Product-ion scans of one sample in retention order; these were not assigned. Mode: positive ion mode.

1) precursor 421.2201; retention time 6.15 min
m/z:
421.2199,307.1486,205.0507,327.1112,242.0938,161.0953,175.0429,277.6980,199.1055
intensity:
9999,1521,917,751,707,649,476,439,135

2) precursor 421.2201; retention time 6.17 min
m/z:
421.2189,99.0439,228.1574,341.0587,287.0459,117.8903,157.1050
intensity:
9999,2859,2529,1877,1802,1210,948

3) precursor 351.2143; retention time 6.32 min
m/z:
98.9748,69.0696,84.9602,131.0837,118.0722,93.0716,273.1877,180.0951,314.8257
intensity:
9999,7392,6210,5322,2881,2524,2448,1732,474

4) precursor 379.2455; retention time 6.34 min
m/z:
379.2459,201.0209,165.0647,235.9772,179.1277,376.0243
intensity:
9999,1387,1064,704,197,162

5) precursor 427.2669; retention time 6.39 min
m/z:
427.2725,369.1892,245.1090,265.1139,322.0508,424.6861
intensity:
9999,5307,4462,3264,1028,909

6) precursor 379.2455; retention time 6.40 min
m/z:
379.2415,199.1485,130.0762,114.0908,157.1004,173.0615,91.0522,151.1091,199.2098
intensity:
9999,6772,3149,2883,2251,2195,1788,633,422

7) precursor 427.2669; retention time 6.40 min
m/z:
427.2661,93.0712,157.0447,135.1180,288.0893,159.0785,300.9735,228.9267,140.0009,93.1116
intensity:
9999,9272,4736,4106,3999,2422,1600,846,547,223

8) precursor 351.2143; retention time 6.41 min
m/z:
77.0406,151.0337,239.0664,77.0567
intensity:
9999,7387,2737,1327

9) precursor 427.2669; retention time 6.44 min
m/z:
109.1004,427.2680,264.0742,225.0230,261.0534,261.1368,191.1027,95.0853,347.1034,232.0531
intensity:
9999,6059,4953,3305,3193,3105,2077,1831,1517,1494

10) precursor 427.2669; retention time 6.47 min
m/z:
427.2676,158.9963,155.9802,131.0844,142.9790,209.8742,204.8147,330.1222
intensity:
9999,2435,1557,1329,358,325,275,238

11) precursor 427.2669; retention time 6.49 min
m/z:
427.2653,197.0582,211.0403,138.9834,219.0465,165.0727,251.0680,126.9836,363.2072,137.0622
intensity:
9999,3830,2741,2293,1603,1505,928,780,332,181

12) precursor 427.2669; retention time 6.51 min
m/z:
427.2674,269.1375,135.9894,228.0365,160.0698,149.0057,282.8369,209.1709,170.8009
intensity:
9999,3391,3105,2527,1979,1313,1186,1034,509

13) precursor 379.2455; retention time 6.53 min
m/z:
379.2448,55.0543,162.0609,186.1033,217.1569,161.0954,317.1958,162.0844,217.1863,55.0839
intensity:
9999,2409,2298,1982,1671,545,223,197,152,107

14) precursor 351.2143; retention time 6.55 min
m/z:
83.0484,196.9416,184.0175,83.0836,81.0697,163.0755,185.1354,169.0853,279.1194
intensity:
9999,7045,5483,5214,3530,3005,2910,2124,1853

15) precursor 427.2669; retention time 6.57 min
m/z:
109.0642,427.2650,367.9831,79.0197,255.1220,173.0180,211.0585,424.8650,79.0445
intensity:
9999,7475,5595,5410,4480,3593,873,389,350

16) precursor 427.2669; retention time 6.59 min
m/z:
189.0755,195.0851,331.2092,253.1023,98.1158,283.1498,189.1015,195.1319
intensity:
9999,7724,4116,2539,1089,876,732,240

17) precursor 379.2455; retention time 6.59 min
m/z:
379.2442,127.9901,361.2363,122.0356,362.2350,319.1740,344.2692,374.8283,93.0545
intensity:
9999,2488,1155,855,572,380,325,271,184

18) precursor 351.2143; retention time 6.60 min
m/z:
283.0699,95.0518,157.0977,123.1149,93.0684,199.0623,95.0819,95.0954,107.9608,161.0069
intensity:
9999,8671,7079,6000,5986,5444,1466,821,707,402

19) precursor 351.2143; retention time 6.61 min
m/z:
233.1181,119.0857,91.0548,269.0793,125.9349,133.0116,101.0508,233.2641,240.7605
intensity:
9999,8974,7543,4357,4155,3252,1691,1584,1150

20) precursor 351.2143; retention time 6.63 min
m/z:
91.0557,71.0850,146.9951,201.1270,250.9101,271.1270,213.1250,297.1698,216.9919,203.0381
intensity:
9999,9677,8017,7480,6420,3266,2246,1953,1701,1338

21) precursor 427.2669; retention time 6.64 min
m/z:
427.2684,407.2229,109.1001,205.7921,411.1706,60.0033,270.2061,172.9633,279.0363
intensity:
9999,6254,5161,3071,2666,2378,1672,1308,1244

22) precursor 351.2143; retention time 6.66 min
m/z:
55.0535,212.0441,149.0600,179.0916,79.0539,157.8980,149.0883,278.9203
intensity:
9999,9477,7826,7529,7079,2932,489,323

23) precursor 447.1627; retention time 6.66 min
m/z:
379.2513,179.0682,198.1024,447.1594,94.0419,185.0036,411.1843,318.6812,126.0957
intensity:
9999,8168,4931,4140,3845,3772,3303,2174,2153

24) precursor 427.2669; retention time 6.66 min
m/z:
269.0779,75.0432,427.2611,114.0899,195.0883,207.0871,409.2514,382.2447
intensity:
9999,6669,5873,4768,4626,3784,3586,3186

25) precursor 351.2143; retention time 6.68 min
m/z:
134.1032,98.9746,119.0832,149.0953,114.0930,169.0854,98.9949
intensity:
9999,6650,4675,2732,2181,1942,660

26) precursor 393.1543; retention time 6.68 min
m/z:
70.9790,223.0771,143.0836,267.1359,85.0265,79.0533,127.0531,142.0759,376.1674,67.0556
intensity:
9999,9999,8373,8070,6840,6435,6147,5917,5278,4858

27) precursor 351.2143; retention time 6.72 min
m/z:
81.0688,172.1196,245.1342,147.1155,142.0770,193.1090,247.1529,178.1253,179.0907,209.1014
intensity:
9999,7802,7792,7265,6821,5341,4765,4194,3784,3200

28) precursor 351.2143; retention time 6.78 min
m/z:
213.0901,67.0526,156.8884,271.1520,129.0679,135.0784,136.9897,229.0489,145.0995,156.9140
intensity:
9999,6191,5668,5385,5048,3896,3698,3369,2881,382

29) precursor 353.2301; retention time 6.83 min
m/z:
107.0864,95.0842,207.1227,209.1626,121.1020,179.0910,143.0830,145.0134,171.0313,121.0658
intensity:
9999,9618,9047,7792,6796,6699,6108,6044,4787,3186

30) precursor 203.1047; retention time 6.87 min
m/z:
128.0620,142.0760,117.0687,56.9656
intensity:
9999,5302,2788,1608

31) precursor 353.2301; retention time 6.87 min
m/z:
179.0924,81.0687,145.9672,183.1150,65.0233,317.1905,202.0903,108.0888,119.0841,55.0170
intensity:
9999,6274,3908,3220,2780,2668,2597,2397,1811,1089

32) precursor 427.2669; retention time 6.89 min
m/z:
427.2672,327.1897,189.1641,207.0862,285.0555,135.0776,203.8670
intensity:
9999,7104,4482,3740,1927,716,396

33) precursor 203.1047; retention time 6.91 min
m/z:
91.0531,115.0556,84.9614,65.0388,176.1944
intensity:
9999,5156,3230,3225,1047

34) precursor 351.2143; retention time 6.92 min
m/z:
69.0345,85.0639,157.1009,133.0995,67.0555,137.0973,291.1857,114.9439,124.0792,181.0709
intensity:
9999,8422,7695,5146,4077,3545,2844,1734,648,535

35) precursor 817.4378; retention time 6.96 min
m/z:
817.4379,773.4471,774.4504,399.1436,555.2626,603.2811,255.1014,307.0682,487.1828,776.8214
intensity:
9999,7153,2270,1249,953,911,906,681,569,432

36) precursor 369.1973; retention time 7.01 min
m/z:
237.0818,211.0646,96.9946,147.0125,251.0960,333.1754,111.9839,245.0822,213.0569,223.0979
intensity:
9999,9623,8720,6982,6606,6601,5805,5790,5258,5082

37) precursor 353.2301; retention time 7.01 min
m/z:
171.1184,133.0998,214.1065,69.0701,93.0687,139.9845,197.8921
intensity:
9999,9779,9164,7973,7153,1052,687

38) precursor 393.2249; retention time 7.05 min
m/z:
189.0594,249.0426,182.0725,189.0370,99.0399,114.0931,157.0970,238.1651,342.3840,303.8998
intensity:
9999,9672,7485,6791,4982,4765,1198,788,452,340

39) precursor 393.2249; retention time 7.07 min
m/z:
142.0763,214.0505,210.1414,182.1242,257.2427,114.9812
intensity:
9999,9179,8236,6357,1262,909

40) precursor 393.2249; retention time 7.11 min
m/z:
93.0689,80.0236,269.0823,370.0971,213.0774,269.1087,80.0465
intensity:
9999,6825,4975,2678,2335,1174,333

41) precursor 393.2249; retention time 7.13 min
m/z:
114.0913,315.1949,203.1396,195.0956,319.1200,213.1276,312.1821,315.2388,315.2690
intensity:
9999,9315,4121,3842,3449,2798,1710,473,300

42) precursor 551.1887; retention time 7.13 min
m/z:
551.1888,55.0533,385.1229,341.1334,159.1147,229.1211,355.2137,239.1049,350.4304,359.1421
intensity:
9999,4846,3947,3178,2693,2484,1764,1632,1311,1290

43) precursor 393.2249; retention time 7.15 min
m/z:
226.1016,91.0522,255.2117,393.2279,226.1662,240.0707
intensity:
9999,2126,1864,814,746,381

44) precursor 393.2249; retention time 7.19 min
m/z:
329.1351,97.0635,209.1017,222.1062,91.0523,187.1499,227.1035,387.8183
intensity:
9999,9867,9467,6772,6454,4843,3947,2917

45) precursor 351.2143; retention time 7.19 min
m/z:
223.0350,95.0846,135.0797,159.1140,153.0490,91.0542,88.9374,276.7800,168.1114,128.9655
intensity:
9999,6181,5922,5639,4902,4887,1544,1272,1188,1031

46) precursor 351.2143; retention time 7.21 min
m/z:
211.1338,81.0686,144.9954,171.1176,195.0874,221.0831,243.0444,186.1398,121.0663,291.1310
intensity:
9999,9384,6337,4663,3608,2763,2712,2612,1492,1444

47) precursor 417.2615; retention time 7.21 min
m/z:
347.2210,132.0881,131.0841,193.0786,98.9747,192.0400,384.0876,417.2623,133.1027,137.0513
intensity:
9999,6201,5683,5248,4755,4589,2951,1871,1349,1293

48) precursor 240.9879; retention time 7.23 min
m/z:
84.9594,91.0530,127.7665,69.5927,52.8924
intensity:
9999,2308,682,550,320

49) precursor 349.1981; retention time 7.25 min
m/z:
95.0484,107.0148,156.8904,158.9969,247.2859
intensity:
9999,3737,3047,2634,845

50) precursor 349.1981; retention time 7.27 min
m/z:
81.0679,176.0251,82.9446,179.0676,173.1320,146.9553,192.8981,169.0988,207.0671
intensity:
9999,5429,5205,5000,4338,4228,3088,1825,977

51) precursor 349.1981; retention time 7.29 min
m/z:
57.0587,192.0943,105.0687,105.0340,151.0587,331.1890,211.0637,57.0889,334.3043,81.0577
intensity:
9999,9921,4843,4592,4182,3003,2416,2004,1526,1051

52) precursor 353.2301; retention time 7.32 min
m/z:
95.0846,107.0865,179.0349,163.1325,79.1094,257.8871,147.0355
intensity:
9999,4211,2593,2214,1153,512,310

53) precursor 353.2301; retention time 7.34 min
m/z:
156.0363,57.0689,69.0327,55.0549,84.9585,175.0388,276.1320,133.0983,313.1399,300.1933
intensity:
9999,8495,7118,4753,4597,3872,2210,2085,1883,915

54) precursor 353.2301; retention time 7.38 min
m/z:
217.1055,325.1494,79.0212,199.1017,144.0921,147.0503,271.1004,317.1605,69.0736
intensity:
9999,5991,4343,4028,3413,3193,2844,839,234

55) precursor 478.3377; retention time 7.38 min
m/z:
60.0440,107.0838,141.1279,285.1723,280.2667,338.7506,317.2890,261.7881,215.0285
intensity:
9999,6020,5903,5004,3403,902,553,368,229

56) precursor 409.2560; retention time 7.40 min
m/z:
57.0706,211.0637,95.0856,185.1310,55.0556,229.0423,240.0498,177.9284
intensity:
9999,7880,6210,4292,3547,2451,1803,386

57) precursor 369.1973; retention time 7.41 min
m/z:
83.0483,335.1835,251.0955,211.0636,141.1257,335.2243
intensity:
9999,8900,3869,3349,1335,394

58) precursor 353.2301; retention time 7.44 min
m/z:
79.0530,212.8892,57.0324,177.9949,131.0839,212.9140,79.0877
intensity:
9999,4868,3078,2993,734,566,225

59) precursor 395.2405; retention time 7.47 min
m/z:
209.0714,96.0801,395.2390,193.1001,165.0576,363.0672,331.2953
intensity:
9999,9379,8691,8080,5903,1330,951

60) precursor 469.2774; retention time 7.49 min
m/z:
469.2737,133.0997,187.1492,275.1675,197.1268,273.1869,451.2091,201.1246,189.1638,168.1708
intensity:
9999,9179,5766,5693,5688,4499,4282,3798,3769,3723

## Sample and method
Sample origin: Austrobuxus carunculatus
Preparation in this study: Fruit extracted with ethyl acetate; Agilent 6540 Q-TOF LC-MS/MS, DDA, positive ionisation.
Method: Agilent 6540 Q-TOF, DDA, positive mode
Extract: ethyl acetate
Material: fruit
Dataset: Austrobuxus carunculatus submission
MassIVE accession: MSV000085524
